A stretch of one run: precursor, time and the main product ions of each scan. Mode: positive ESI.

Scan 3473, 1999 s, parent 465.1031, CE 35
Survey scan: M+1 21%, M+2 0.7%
| m/z | rel. int. |
|---|---|
| 303.086 | 100 |

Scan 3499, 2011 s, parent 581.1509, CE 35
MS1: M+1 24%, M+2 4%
| m/z | rel. int. |
|---|---|
| 303.090 | 10 |
| 434.956 | 8 |
| 448.941 | 100 |
| 449.994 | 5 |

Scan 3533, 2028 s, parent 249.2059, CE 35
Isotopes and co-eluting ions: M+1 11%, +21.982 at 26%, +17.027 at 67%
| m/z | rel. int. |
|---|---|
| 101.082 | 7 |
| 114.989 | 31 |
| 116.979 | 11 |
| 173.020 | 100 |
| 175.012 | 4 |
| 230.858 | 6 |

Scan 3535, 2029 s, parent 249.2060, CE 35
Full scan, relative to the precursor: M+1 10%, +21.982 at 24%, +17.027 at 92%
| m/z | rel. int. |
|---|---|
| 101.087 | 5 |
| 114.941 | 33 |
| 117.108 | 11 |
| 132.933 | 2 |
| 173.021 | 100 |
| 174.059 | 3 |
| 174.994 | 7 |
| 231.142 | 5 |

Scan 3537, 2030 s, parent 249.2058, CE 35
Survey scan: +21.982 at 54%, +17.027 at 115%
| m/z | rel. int. |
|---|---|
| 101.060 | 5 |
| 115.058 | 32 |
| 117.003 | 12 |
| 172.963 | 100 |
| 173.982 | 6 |
| 174.999 | 9 |
| 231.088 | 6 |

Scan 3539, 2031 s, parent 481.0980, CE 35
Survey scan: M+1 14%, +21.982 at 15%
| m/z | rel. int. |
|---|---|
| 319.056 | 100 |

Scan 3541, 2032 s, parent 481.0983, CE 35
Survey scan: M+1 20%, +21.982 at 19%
| m/z | rel. int. |
|---|---|
| 319.059 | 100 |

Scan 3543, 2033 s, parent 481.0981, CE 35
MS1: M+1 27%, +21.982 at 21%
| m/z | rel. int. |
|---|---|
| 319.083 | 100 |

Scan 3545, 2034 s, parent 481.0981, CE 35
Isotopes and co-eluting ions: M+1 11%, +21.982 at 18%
| m/z | rel. int. |
|---|---|
| 319.054 | 100 |

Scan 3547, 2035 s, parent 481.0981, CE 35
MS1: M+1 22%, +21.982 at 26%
| m/z | rel. int. |
|---|---|
| 319.103 | 100 |

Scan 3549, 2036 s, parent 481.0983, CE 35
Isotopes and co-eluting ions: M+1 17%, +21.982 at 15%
| m/z | rel. int. |
|---|---|
| 319.091 | 100 |

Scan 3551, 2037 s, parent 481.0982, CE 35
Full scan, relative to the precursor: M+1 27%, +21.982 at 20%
| m/z | rel. int. |
|---|---|
| 319.079 | 100 |

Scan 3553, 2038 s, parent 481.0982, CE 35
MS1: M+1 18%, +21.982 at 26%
| m/z | rel. int. |
|---|---|
| 319.109 | 100 |

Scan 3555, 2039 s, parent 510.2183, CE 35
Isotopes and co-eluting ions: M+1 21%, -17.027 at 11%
| m/z | rel. int. |
|---|---|
| 225.049 | 2 |
| 299.154 | 3 |
| 316.290 | 7 |
| 316.908 | 43 |
| 401.325 | 2 |
| 457.193 | 4 |
| 474.923 | 50 |
| 492.149 | 16 |
| 492.814 | 100 |

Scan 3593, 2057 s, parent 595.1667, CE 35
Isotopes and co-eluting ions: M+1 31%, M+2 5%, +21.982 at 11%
| m/z | rel. int. |
|---|---|
| 287.100 | 30 |
| 432.967 | 100 |
| 433.867 | 6 |
| 449.029 | 2 |

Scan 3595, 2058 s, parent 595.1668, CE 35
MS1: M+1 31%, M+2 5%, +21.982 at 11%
| m/z | rel. int. |
|---|---|
| 287.126 | 33 |
| 288.169 | 3 |
| 432.945 | 100 |
| 433.968 | 7 |

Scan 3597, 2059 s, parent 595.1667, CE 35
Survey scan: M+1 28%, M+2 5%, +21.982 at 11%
| m/z | rel. int. |
|---|---|
| 287.067 | 32 |
| 288.039 | 2 |
| 433.037 | 100 |
| 434.030 | 5 |

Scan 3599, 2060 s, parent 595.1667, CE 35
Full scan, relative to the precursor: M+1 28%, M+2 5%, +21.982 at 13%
| m/z | rel. int. |
|---|---|
| 287.122 | 33 |
| 432.992 | 100 |
| 434.027 | 3 |

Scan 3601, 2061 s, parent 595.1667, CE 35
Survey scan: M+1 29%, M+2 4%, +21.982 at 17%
| m/z | rel. int. |
|---|---|
| 287.062 | 30 |
| 433.001 | 100 |
| 434.015 | 6 |

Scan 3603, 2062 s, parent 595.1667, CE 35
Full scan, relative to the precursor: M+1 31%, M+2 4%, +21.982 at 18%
| m/z | rel. int. |
|---|---|
| 287.099 | 30 |
| 432.950 | 100 |
| 434.034 | 5 |
| 448.998 | 2 |

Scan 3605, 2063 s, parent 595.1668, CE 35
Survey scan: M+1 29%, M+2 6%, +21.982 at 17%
| m/z | rel. int. |
|---|---|
| 287.097 | 28 |
| 288.082 | 3 |
| 432.970 | 100 |
| 433.937 | 6 |
| 449.052 | 4 |

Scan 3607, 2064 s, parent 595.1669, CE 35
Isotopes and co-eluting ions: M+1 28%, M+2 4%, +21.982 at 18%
| m/z | rel. int. |
|---|---|
| 287.104 | 30 |
| 288.167 | 2 |
| 433.022 | 100 |
| 434.043 | 7 |
| 448.987 | 6 |

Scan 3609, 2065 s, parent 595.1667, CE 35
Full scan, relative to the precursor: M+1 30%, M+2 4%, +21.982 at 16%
| m/z | rel. int. |
|---|---|
| 287.094 | 31 |
| 288.053 | 4 |
| 433.019 | 100 |
| 434.017 | 7 |
| 449.004 | 12 |

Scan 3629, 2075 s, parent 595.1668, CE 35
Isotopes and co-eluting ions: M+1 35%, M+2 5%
| m/z | rel. int. |
|---|---|
| 303.119 | 8 |
| 449.027 | 100 |

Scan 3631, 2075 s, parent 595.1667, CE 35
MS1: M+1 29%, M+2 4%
| m/z | rel. int. |
|---|---|
| 303.090 | 8 |
| 448.941 | 100 |

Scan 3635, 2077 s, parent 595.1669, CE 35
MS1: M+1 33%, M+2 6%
| m/z | rel. int. |
|---|---|
| 303.060 | 8 |
| 449.011 | 100 |

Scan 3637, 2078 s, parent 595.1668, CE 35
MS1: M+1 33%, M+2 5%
| m/z | rel. int. |
|---|---|
| 303.042 | 8 |
| 448.965 | 100 |
| 449.975 | 2 |

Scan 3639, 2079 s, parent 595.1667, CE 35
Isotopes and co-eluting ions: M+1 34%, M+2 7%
| m/z | rel. int. |
|---|---|
| 303.132 | 8 |
| 448.920 | 100 |

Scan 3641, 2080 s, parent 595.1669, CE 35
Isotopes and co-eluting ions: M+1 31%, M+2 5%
| m/z | rel. int. |
|---|---|
| 303.166 | 8 |
| 448.951 | 100 |

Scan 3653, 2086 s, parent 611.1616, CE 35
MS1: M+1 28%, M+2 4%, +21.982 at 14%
| m/z | rel. int. |
|---|---|
| 287.030 | 100 |
| 448.923 | 19 |

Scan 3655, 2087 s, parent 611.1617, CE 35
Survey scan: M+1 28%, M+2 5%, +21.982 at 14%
| m/z | rel. int. |
|---|---|
| 287.063 | 100 |
| 448.937 | 18 |

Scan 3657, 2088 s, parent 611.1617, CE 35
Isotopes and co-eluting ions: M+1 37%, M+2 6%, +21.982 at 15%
| m/z | rel. int. |
|---|---|
| 287.123 | 100 |
| 448.961 | 19 |

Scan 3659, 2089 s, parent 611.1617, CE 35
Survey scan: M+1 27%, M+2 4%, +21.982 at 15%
| m/z | rel. int. |
|---|---|
| 287.100 | 100 |
| 355.024 | 3 |
| 448.934 | 18 |

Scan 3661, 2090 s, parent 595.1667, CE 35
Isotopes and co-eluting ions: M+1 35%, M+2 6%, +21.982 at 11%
| m/z | rel. int. |
|---|---|
| 303.072 | 7 |
| 433.079 | 7 |
| 449.009 | 100 |

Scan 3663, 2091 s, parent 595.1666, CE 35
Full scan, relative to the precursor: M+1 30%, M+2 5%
| m/z | rel. int. |
|---|---|
| 287.139 | 3 |
| 303.073 | 7 |
| 432.961 | 10 |
| 448.948 | 100 |

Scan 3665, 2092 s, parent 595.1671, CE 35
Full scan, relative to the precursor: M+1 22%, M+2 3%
| m/z | rel. int. |
|---|---|
| 287.124 | 4 |
| 303.124 | 7 |
| 433.007 | 12 |
| 449.002 | 100 |

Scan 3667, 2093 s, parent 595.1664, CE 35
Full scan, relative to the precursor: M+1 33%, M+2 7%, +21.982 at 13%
| m/z | rel. int. |
|---|---|
| 287.090 | 5 |
| 303.125 | 9 |
| 432.992 | 16 |
| 449.005 | 100 |

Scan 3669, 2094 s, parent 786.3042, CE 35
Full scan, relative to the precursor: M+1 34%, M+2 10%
| m/z | rel. int. |
|---|---|
| 307.217 | 3 |
| 325.047 | 2 |
| 399.271 | 6 |
| 483.102 | 6 |
| 501.166 | 3 |
| 557.217 | 8 |
| 575.153 | 43 |
| 592.759 | 8 |
| 622.144 | 2 |
| 733.173 | 18 |
| 751.019 | 100 |
| 769.047 | 2 |

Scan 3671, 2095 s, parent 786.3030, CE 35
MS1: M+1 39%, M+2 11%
| m/z | rel. int. |
|---|---|
| 307.128 | 3 |
| 399.182 | 5 |
| 483.180 | 7 |
| 501.045 | 4 |
| 557.136 | 9 |
| 575.085 | 41 |
| 592.819 | 9 |
| 715.271 | 3 |
| 733.091 | 14 |
| 751.047 | 100 |

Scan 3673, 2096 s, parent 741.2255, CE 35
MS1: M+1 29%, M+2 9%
| m/z | rel. int. |
|---|---|
| 287.043 | 91 |
| 329.104 | 4 |
| 397.199 | 5 |
| 415.175 | 4 |
| 432.979 | 100 |
| 577.196 | 4 |
| 578.927 | 23 |
| 595.030 | 75 |
| 722.894 | 3 |

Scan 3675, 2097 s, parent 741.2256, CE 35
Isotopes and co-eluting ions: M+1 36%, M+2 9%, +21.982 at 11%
| m/z | rel. int. |
|---|---|
| 287.065 | 91 |
| 329.091 | 5 |
| 397.126 | 4 |
| 415.095 | 4 |
| 433.010 | 100 |
| 449.104 | 2 |
| 577.107 | 4 |
| 578.909 | 23 |
| 594.488 | 9 |
| 595.128 | 70 |
| 722.989 | 3 |

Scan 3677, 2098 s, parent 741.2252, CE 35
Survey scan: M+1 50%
| m/z | rel. int. |
|---|---|
| 287.095 | 100 |
| 329.276 | 6 |
| 397.104 | 5 |
| 415.078 | 3 |
| 433.096 | 98 |
| 576.999 | 4 |
| 578.285 | 3 |
| 578.902 | 20 |
| 594.400 | 5 |
| 595.018 | 69 |
| 723.040 | 2 |

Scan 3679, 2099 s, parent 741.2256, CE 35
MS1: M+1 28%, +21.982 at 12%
| m/z | rel. int. |
|---|---|
| 287.092 | 93 |
| 329.136 | 6 |
| 397.149 | 4 |
| 415.130 | 4 |
| 433.094 | 100 |
| 449.075 | 3 |
| 576.989 | 5 |
| 578.396 | 4 |
| 579.115 | 19 |
| 595.037 | 75 |
| 723.016 | 3 |

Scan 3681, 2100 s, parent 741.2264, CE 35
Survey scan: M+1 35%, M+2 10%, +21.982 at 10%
| m/z | rel. int. |
|---|---|
| 287.120 | 87 |
| 329.217 | 4 |
| 397.237 | 5 |
| 415.129 | 4 |
| 433.044 | 100 |
| 449.118 | 3 |
| 577.119 | 4 |
| 578.409 | 3 |
| 579.107 | 20 |
| 594.970 | 69 |

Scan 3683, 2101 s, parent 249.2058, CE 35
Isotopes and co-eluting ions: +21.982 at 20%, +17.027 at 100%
| m/z | rel. int. |
|---|---|
| 101.007 | 5 |
| 114.947 | 36 |
| 116.965 | 15 |
| 172.980 | 100 |
| 174.059 | 5 |
| 175.065 | 8 |
| 230.993 | 6 |

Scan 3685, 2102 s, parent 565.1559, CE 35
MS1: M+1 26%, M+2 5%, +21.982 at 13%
| m/z | rel. int. |
|---|---|
| 287.148 | 10 |
| 419.040 | 7 |
| 433.013 | 100 |

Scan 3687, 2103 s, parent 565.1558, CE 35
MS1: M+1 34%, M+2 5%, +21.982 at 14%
| m/z | rel. int. |
|---|---|
| 287.112 | 10 |
| 419.019 | 7 |
| 432.976 | 100 |
| 434.053 | 3 |

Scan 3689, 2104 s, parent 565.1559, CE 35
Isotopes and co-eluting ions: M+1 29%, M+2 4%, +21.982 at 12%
| m/z | rel. int. |
|---|---|
| 287.031 | 10 |
| 419.058 | 7 |
| 432.953 | 100 |
| 434.000 | 3 |

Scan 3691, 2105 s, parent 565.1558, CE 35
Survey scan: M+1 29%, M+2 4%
| m/z | rel. int. |
|---|---|
| 287.026 | 11 |
| 418.948 | 6 |
| 432.954 | 100 |
| 434.135 | 3 |

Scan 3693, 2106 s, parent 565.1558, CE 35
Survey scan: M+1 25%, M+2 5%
| m/z | rel. int. |
|---|---|
| 287.082 | 11 |
| 418.993 | 7 |
| 432.993 | 100 |
| 433.990 | 5 |

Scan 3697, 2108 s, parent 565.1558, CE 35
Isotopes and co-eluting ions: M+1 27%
| m/z | rel. int. |
|---|---|
| 287.073 | 10 |
| 418.998 | 8 |
| 432.959 | 100 |
| 433.951 | 4 |

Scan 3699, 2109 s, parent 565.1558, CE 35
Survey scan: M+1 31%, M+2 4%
| m/z | rel. int. |
|---|---|
| 287.130 | 10 |
| 418.999 | 7 |
| 432.938 | 100 |
| 434.086 | 3 |

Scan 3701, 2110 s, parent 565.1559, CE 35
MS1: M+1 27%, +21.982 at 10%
| m/z | rel. int. |
|---|---|
| 287.062 | 10 |
| 419.002 | 7 |
| 432.956 | 100 |
| 434.008 | 2 |

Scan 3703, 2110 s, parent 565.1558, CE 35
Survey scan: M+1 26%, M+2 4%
| m/z | rel. int. |
|---|---|
| 287.065 | 10 |
| 419.035 | 6 |
| 432.960 | 100 |
| 434.034 | 3 |

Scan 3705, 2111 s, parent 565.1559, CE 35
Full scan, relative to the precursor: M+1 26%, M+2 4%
| m/z | rel. int. |
|---|---|
| 287.200 | 11 |
| 419.016 | 7 |
| 432.978 | 100 |
| 433.960 | 3 |

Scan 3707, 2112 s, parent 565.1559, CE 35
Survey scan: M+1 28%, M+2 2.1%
| m/z | rel. int. |
|---|---|
| 287.097 | 9 |
| 419.069 | 6 |
| 433.005 | 100 |
| 434.044 | 4 |

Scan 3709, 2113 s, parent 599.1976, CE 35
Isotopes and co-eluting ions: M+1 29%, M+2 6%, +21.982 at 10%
| m/z | rel. int. |
|---|---|
| 461.053 | 23 |
| 478.945 | 10 |
| 485.083 | 5 |
| 514.908 | 4 |
| 527.055 | 10 |
| 545.076 | 11 |
| 563.061 | 100 |
| 564.130 | 5 |
| 580.990 | 73 |
| 581.933 | 3 |

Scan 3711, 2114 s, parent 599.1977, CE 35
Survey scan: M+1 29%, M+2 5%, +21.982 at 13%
| m/z | rel. int. |
|---|---|
| 461.073 | 22 |
| 478.942 | 12 |
| 485.144 | 6 |
| 514.952 | 5 |
| 527.115 | 11 |
| 545.054 | 9 |
| 563.141 | 100 |
| 564.162 | 3 |
| 580.970 | 79 |
| 582.003 | 2 |

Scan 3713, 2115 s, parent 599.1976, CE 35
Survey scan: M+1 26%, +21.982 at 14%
| m/z | rel. int. |
|---|---|
| 419.048 | 2 |
| 431.071 | 2 |
| 461.134 | 22 |
| 478.968 | 9 |
| 485.020 | 5 |
| 514.976 | 4 |
| 527.022 | 11 |
| 545.083 | 9 |
| 563.038 | 100 |
| 564.194 | 4 |
| 580.970 | 73 |
| 581.961 | 4 |

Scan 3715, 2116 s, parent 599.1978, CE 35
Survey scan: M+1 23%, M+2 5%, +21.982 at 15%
| m/z | rel. int. |
|---|---|
| 431.068 | 2 |
| 461.069 | 19 |
| 478.954 | 11 |
| 485.142 | 4 |
| 514.976 | 4 |
| 527.038 | 11 |
| 545.054 | 12 |
| 563.016 | 100 |
| 564.152 | 3 |
| 581.001 | 77 |
| 582.125 | 3 |

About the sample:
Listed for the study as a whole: Lotus japonicus, blank sample
Acquired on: LTQ-FT (Thermo Fisher Scientific)
Sample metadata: ecotype: MG-20; tissue: flower; organism: Lotus japonicus
Dataset: Lotus japonicus flower metabolite analysis
Accession: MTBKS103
